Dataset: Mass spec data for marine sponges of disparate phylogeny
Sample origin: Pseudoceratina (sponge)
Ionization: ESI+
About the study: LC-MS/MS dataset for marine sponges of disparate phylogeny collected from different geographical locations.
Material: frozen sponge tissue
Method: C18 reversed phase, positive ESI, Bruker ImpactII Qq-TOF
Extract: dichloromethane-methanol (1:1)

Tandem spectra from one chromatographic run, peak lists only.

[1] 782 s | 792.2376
strong (>30%): 282.2792
medium (5-30%): 184.0728 283.2831 515.9886 517.9869 519.9840 740.2034 741.2062 742.2006 743.2049 744.2002
weak (<5%): 126.0658 152.0457 204.0861 346.3108 348.9373 518.9901 745.2009

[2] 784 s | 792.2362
strong (>30%): 282.2791
medium (5-30%): 283.2827 515.9891 517.9859 519.9857 740.2040 742.2009 743.2047 744.1998
weak (<5%): 124.0505 126.0653 152.0454 184.0728 284.2867 348.9380 518.9883 741.2050 745.2048

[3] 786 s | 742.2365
strong (>30%): 138.0663 296.2945 742.2360
medium (5-30%): 95.0604 112.0868 297.2985 446.9501 502.0092 504.0061 740.2383
weak (<5%): 282.2778 444.9503 448.9472 506.0048

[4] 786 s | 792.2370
strong (>30%): 282.2788
medium (5-30%): 184.0727 204.0872 283.2825 515.9886 517.9862 519.9841 740.2009 741.2042 742.2003 743.2032 744.1985
weak (<5%): 126.0661 296.2947 745.2012

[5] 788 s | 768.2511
strong (>30%): 138.0660 322.3107 768.2523
medium (5-30%): 95.0603 112.0866 323.3137 446.9489 502.0089 504.0077 506.0059 509.4925 766.2539
weak (<5%): 184.0732

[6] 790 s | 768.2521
strong (>30%): 138.0660 322.3104 768.2521
medium (5-30%): 95.0606 323.3143 444.9512 446.9492 502.0098 504.0079 506.0067 509.4927 766.2532
weak (<5%): 112.0870 139.0692 448.9483

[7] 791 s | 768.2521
strong (>30%): 138.0658 322.3100 768.2509
medium (5-30%): 95.0604 112.0863 323.3134 446.9488 502.0078 504.0069 506.0041 509.4916 766.2532
weak (<5%): 139.0690 444.9502 448.9486 505.0078

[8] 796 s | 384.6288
strong (>30%): 95.0603 138.0659
medium (5-30%): 96.0632 112.0868 165.0767 253.0080 264.8679 322.3106
weak (<5%): 82.0525 83.0850 252.0086

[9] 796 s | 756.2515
strong (>30%): 138.0656 310.3101 756.2514
medium (5-30%): 95.0604 110.0712 112.0865 296.2943 311.3137 446.9492 502.0043 504.0072 506.0061 754.2519
weak (<5%): 444.9512

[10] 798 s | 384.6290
strong (>30%): 95.0603 138.0657
medium (5-30%): 83.0853 112.0869 165.0766 253.0077 264.8671 322.3103
weak (<5%): 69.0701 71.0861 81.0701 82.0525 94.0521 95.0854 96.0635 109.1008 135.1160 252.0091

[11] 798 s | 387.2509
strong (>30%): 95.0602 385.1304 387.2502
medium (5-30%): 112.0868 138.0660 253.0057 264.8676 322.3101 370.3326

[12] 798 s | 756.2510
strong (>30%): 138.0656 310.3098 756.2510
medium (5-30%): 95.0603 112.0866 139.0684 296.2940 311.3128 446.9478 502.0100 504.0062 506.0031 754.2543
weak (<5%): 110.0715 375.2503 444.9494

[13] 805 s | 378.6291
strong (>30%): 95.0603 138.0656 310.3098
medium (5-30%): 95.0852 109.1012 112.0870 253.0081 347.2587

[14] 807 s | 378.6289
strong (>30%): 95.0602 112.0866 138.0657
medium (5-30%): 95.0857 252.0078 253.0073 264.8684 310.3098 311.3124 347.2576

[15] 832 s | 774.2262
strong (>30%): 184.0733 282.2790
medium (5-30%): 81.0450 109.0394 110.0712 126.0554 138.0650 204.0865 283.2822 310.3116 324.3267 472.9834 474.9802 476.9778 699.1939 771.2664 772.2278 774.2265

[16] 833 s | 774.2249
strong (>30%): 184.0732 282.2795
medium (5-30%): 81.0451 109.0399 110.0710 138.0628 186.0762 204.0867 283.2835 324.3270 325.3296 472.9830 474.9814 476.9786 699.1968 771.2698 772.2302 774.2283

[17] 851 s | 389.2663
strong (>30%): 120.0807 166.0859 389.2658
medium (5-30%): 95.0608 121.0838 167.0895
weak (<5%): 387.1363 387.2511

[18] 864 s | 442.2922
strong (>30%): 442.2929
medium (5-30%): 133.0258 410.2666
weak (<5%): 69.0702 85.0282 101.0964 331.2270 345.2033 363.2534

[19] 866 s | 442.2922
strong (>30%): 442.2923
medium (5-30%): 440.3137
weak (<5%): 410.2679

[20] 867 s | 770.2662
strong (>30%): 138.0658 324.3260 770.2682
medium (5-30%): 95.0604 184.0730 325.3293 446.9487 502.0077 504.0072 506.0059 509.4940 768.2695
weak (<5%): 112.0869 139.0685 204.0863 444.9495 448.9504 510.4947

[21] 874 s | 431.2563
strong (>30%): 431.2551
medium (5-30%): 415.2812

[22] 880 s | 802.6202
strong (>30%): 415.2827
medium (5-30%): 184.0735 315.2330 333.2435 375.2904 376.2938 393.3003 394.3045 416.2864
weak (<5%): 163.1118 181.1225 217.1591 297.2216 316.2365 373.2363

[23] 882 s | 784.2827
strong (>30%): 138.0658 184.0728 338.3414 784.2826
medium (5-30%): 95.0604 110.0706 112.0860 204.0868 324.3261 339.3438 446.9489 502.0092 504.0062 506.0041 782.2855
weak (<5%): 168.0653

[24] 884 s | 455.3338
strong (>30%): 455.3336
medium (5-30%): 85.0284 453.3705

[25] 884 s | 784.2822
strong (>30%): 138.0656 338.3411 784.2825
medium (5-30%): 95.0600 184.0730 204.0862 324.3262 339.3449 446.9501 502.0081 504.0050 506.0040 782.2837
weak (<5%): 112.0865 126.0538 139.0678 444.9508 448.9462

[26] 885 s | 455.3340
strong (>30%): 455.3341
medium (5-30%): 85.0286 453.3714

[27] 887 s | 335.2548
strong (>30%): 335.2556
medium (5-30%): 333.2423

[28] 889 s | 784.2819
strong (>30%): 138.0656 338.3416 784.2831
medium (5-30%): 95.0602 184.0734 204.0862 339.3446 446.9492 502.0079 504.0066 506.0058 782.2855
weak (<5%): 112.0867 126.0543 139.0684 444.9505 448.9474 505.0090

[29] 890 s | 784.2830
strong (>30%): 138.0659 338.3413 784.2831
medium (5-30%): 95.0605 112.0869 184.0727 339.3448 446.9493 502.0095 504.0063 506.0044 782.2852
weak (<5%): 118.0856 139.0690 204.0865 444.9519 448.9470 505.0099

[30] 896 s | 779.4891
strong (>30%): 138.0650 184.0730 204.0866 338.3412
medium (5-30%): 126.0545 186.0758 339.3445 389.3049 407.1648 444.9494 502.0099 776.6109

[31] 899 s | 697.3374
strong (>30%): 581.2436 637.3055 638.3092 659.2882
medium (5-30%): 337.0234 393.0864 525.1803 526.1833 582.2463 639.3139 660.2910
weak (<5%): 147.1166 189.1649 239.0467 394.0902 469.1191 583.2495 697.3392

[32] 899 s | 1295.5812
strong (>30%): 659.2877 660.2913
medium (5-30%): 637.3060 638.3089 661.2949 1295.5852
weak (<5%): 639.3138 654.3322 655.3360 659.7889 977.4374 977.9401 978.4428

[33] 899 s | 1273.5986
strong (>30%): 581.2430 637.3058 638.3092
medium (5-30%): 582.2459 639.3112 1273.6034
weak (<5%): 583.2491

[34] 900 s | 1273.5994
strong (>30%): 637.3051 638.3082
medium (5-30%): 581.2421 639.3103 1273.6022
weak (<5%): 582.2455

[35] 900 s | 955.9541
strong (>30%): 637.3052 638.3083
medium (5-30%): 581.2429 582.2463 639.3114

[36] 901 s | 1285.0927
strong (>30%): 637.3054 638.3086 659.2877
medium (5-30%): 581.2418 639.3127 660.2904 1273.6033
weak (<5%): 503.4447 582.2458 654.3311 661.2945 1274.6080

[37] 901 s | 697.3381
strong (>30%): 581.2433 637.3051 638.3079 659.2872
medium (5-30%): 337.0237 393.0867 525.1804 526.1838 582.2470 639.3107 660.2917
weak (<5%): 147.1167 239.0454 295.1104 394.0885 469.1183 583.2481 697.3379

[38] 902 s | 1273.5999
strong (>30%): 637.3054 638.3089
medium (5-30%): 581.2427 639.3111 1273.6023
weak (<5%): 582.2461

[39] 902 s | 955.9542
strong (>30%): 637.3049 638.3084
medium (5-30%): 581.2424 582.2458 639.3117

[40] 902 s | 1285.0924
strong (>30%): 637.3049 638.3082 659.2870
medium (5-30%): 581.2422 639.3118 660.2903 1273.6050
weak (<5%): 503.4441 582.2450 644.4634 654.3312 661.2939 1274.6058

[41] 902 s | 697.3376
strong (>30%): 581.2421 637.3049 638.3093 659.2868
medium (5-30%): 337.0239 393.0860 525.1802 526.1839 582.2464 639.3098
weak (<5%): 115.0871 147.1165 239.0466 394.0894 469.1174 583.2484 660.2908 697.3383

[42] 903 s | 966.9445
strong (>30%): 581.2424 637.3054 638.3091 659.2874
medium (5-30%): 582.2452 639.3112 654.3322 660.2908 966.9476
weak (<5%): 583.2506 655.3345 661.2943

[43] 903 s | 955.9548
strong (>30%): 581.2439 637.3068 638.3102
medium (5-30%): 582.2478 639.3131
weak (<5%): 525.1816

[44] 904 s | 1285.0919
strong (>30%): 637.3065 638.3101 659.2881
medium (5-30%): 581.2426 639.3141 660.2925 1273.6011
weak (<5%): 503.4500 582.2472 644.4669 654.3322 661.2951 1274.6079

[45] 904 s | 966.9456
strong (>30%): 581.2437 637.3069 638.3107 659.2880
medium (5-30%): 582.2465 639.3131 654.3318 660.2922 966.9471
weak (<5%): 661.2957

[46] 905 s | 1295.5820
strong (>30%): 659.2888 660.2916
medium (5-30%): 637.3070 638.3101 661.2950 1295.5883
weak (<5%): 639.3130 654.3315 655.3378 977.4412 977.9406

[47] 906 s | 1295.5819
strong (>30%): 659.2882 660.2913
medium (5-30%): 637.3063 638.3101 661.2938 1295.5836
weak (<5%): 204.0865 654.3339 677.2991 977.9385

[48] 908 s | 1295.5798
strong (>30%): 659.2873 660.2913
medium (5-30%): 637.3061 638.3080 661.2936 1295.5858
weak (<5%): 204.0866

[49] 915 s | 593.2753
strong (>30%): 435.3825 593.2756
medium (5-30%): 129.0542 184.0731 436.3857 460.2248 533.2547 534.2584 590.2476 590.4175 591.2521 591.4207

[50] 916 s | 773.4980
strong (>30%): 109.1008 184.0728
medium (5-30%): 149.0965 185.0754 773.4992
weak (<5%): 110.1044 121.1018 127.1107 135.0803 145.1007 168.0777 204.0863 228.1954 244.1901 579.3841 639.4067

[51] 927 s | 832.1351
strong (>30%): 184.0729 282.2787 378.9472
medium (5-30%): 204.0864 283.2822 369.3358 376.9490 379.9499 380.9464 601.1637 603.1627 605.1602 830.1370 832.1359
weak (<5%): 95.0858 185.0760 377.9519 604.1651

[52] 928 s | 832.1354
strong (>30%): 184.0731 282.2792
medium (5-30%): 185.0764 204.0865 283.2820 369.3358 376.9483 378.9472 380.9450 601.1632 603.1593 832.1357
weak (<5%): 86.0960 95.0856 186.0756 379.9511 828.6490 830.1380

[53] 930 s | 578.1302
strong (>30%): 305.9123 307.9104 309.9084 351.9183 353.9159 355.9142
medium (5-30%): 81.0696 95.0854 226.9940 228.9913 294.8782 306.9144 308.9121 352.9201 354.9185 576.1326 578.1299
weak (<5%): 109.1008

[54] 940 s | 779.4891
strong (>30%): 184.0731 204.0867
medium (5-30%): 126.0549 138.0551 144.0651 168.0663 185.0754 186.0765 336.1294 341.3058 350.1451 389.3058 407.1666 776.6135

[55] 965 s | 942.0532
strong (>30%): 282.2791 378.9478 603.1621
medium (5-30%): 283.2826 376.9500 379.9512 380.9463 405.9588 601.1641 602.1674 604.1655 605.1606 628.1752 630.1733 631.1761 632.1718
weak (<5%): 278.8839 403.9608

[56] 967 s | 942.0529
strong (>30%): 282.2788 378.9474 603.1615
medium (5-30%): 278.8835 283.2824 376.9494 379.9509 380.9456 405.9585 601.1636 602.1666 604.1650 605.1598 628.1747 630.1729 631.1765 632.1713
weak (<5%): 403.9601

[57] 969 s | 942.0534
strong (>30%): 282.2789 378.9476 603.1622
medium (5-30%): 204.0869 278.8838 283.2821 376.9498 380.9458 405.9588 601.1642 602.1674 604.1664 605.1610 628.1750 630.1719 632.1704
weak (<5%): 379.9514 403.9608

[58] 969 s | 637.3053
strong (>30%): 393.0861 637.3058
medium (5-30%): 147.1167 260.9932 337.0239 394.0908

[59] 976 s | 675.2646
strong (>30%): 407.1415 675.2643
medium (5-30%): 408.1451
weak (<5%): 204.0422

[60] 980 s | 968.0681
strong (>30%): 308.2948 378.9468 629.1774
medium (5-30%): 184.0728 278.8839 309.2980 376.9497 379.9502 380.9443 403.9606 405.9579 627.1793 628.1818 630.1824 631.1758 654.1904 656.1883 658.1898

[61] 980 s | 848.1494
strong (>30%): 282.2791 378.9481
medium (5-30%): 184.0733 198.9757 200.9734 283.2827 376.9504 379.9501 380.9460 601.1647 603.1622 605.1600 846.1515 848.1511
weak (<5%): 95.0861 204.0867 377.9526 604.1664

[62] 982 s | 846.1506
strong (>30%): 184.0728 282.2785 378.9467
medium (5-30%): 198.9746 200.9727 283.2819 376.9490 380.9449 601.1630 603.1602 846.1484
weak (<5%): 204.0858 377.9514 379.9502 604.1632 605.1597 844.1529

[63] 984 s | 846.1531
strong (>30%): 184.0726 282.2781 378.9468
medium (5-30%): 185.0751 198.9745 204.0857 283.2808 376.9483 379.9492 380.9446 601.1624 603.1602 844.1505 846.1480
weak (<5%): 126.0548 200.9715 604.1641 605.1584

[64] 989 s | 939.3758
strong (>30%): 939.3760
medium (5-30%): 918.4009
weak (<5%): 119.0847 181.0251 184.0724 204.0869 282.2789 493.2119 494.2184 919.4014

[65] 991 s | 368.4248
strong (>30%): 368.4243
medium (5-30%): 126.0370

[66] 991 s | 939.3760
strong (>30%): 939.3746
medium (5-30%): 184.0728 204.0863 918.3942
weak (<5%): 119.0854 181.0251 493.2128 494.2177 919.4020

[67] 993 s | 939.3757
strong (>30%): 939.3751
medium (5-30%): 184.0732 204.0862
weak (<5%): 282.2769

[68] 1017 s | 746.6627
strong (>30%): 184.0727 360.3233 409.3282
medium (5-30%): 185.0763 361.3266 410.3317
weak (<5%): 86.0968 115.0862 124.9998 168.0781 411.3351 413.2663 603.5353

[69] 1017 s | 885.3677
strong (>30%): 119.0853 184.0729 885.3666
medium (5-30%): 91.0541 120.0885 126.0545 138.0545 185.0751 186.0759 204.0865 377.0552 649.2100 689.2433
weak (<5%): 168.0649 455.1006 495.1329 690.2461 767.2883

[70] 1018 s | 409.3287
strong (>30%): 409.3286
weak (<5%): 166.0990

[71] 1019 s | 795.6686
strong (>30%): 184.0729 409.3286
medium (5-30%): 146.9815 410.3324 413.2667
weak (<5%): 86.0968 124.9998 149.0226 185.0759 186.0759 204.0866 341.3050 391.2862 414.2699

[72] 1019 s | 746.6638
strong (>30%): 184.0729 409.3289
medium (5-30%): 360.3233 361.3273 410.3320 413.2659 603.5335
weak (<5%): 84.0812 86.0965 115.0861 124.9996 129.1018 168.0782 185.0762 318.8790 320.8762 414.2694 744.5539

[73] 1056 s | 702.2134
strong (>30%): 73.0471 223.0635 281.0506 355.0700 371.1007 372.1022 445.1203
medium (5-30%): 266.9984 285.0092 297.0824 299.0617 341.0178 356.0708 373.0991 429.0888 446.1215 494.4929 512.5035

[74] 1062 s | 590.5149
strong (>30%): 85.0288 590.5133
medium (5-30%): 95.0855 144.1016
weak (<5%): 83.0855
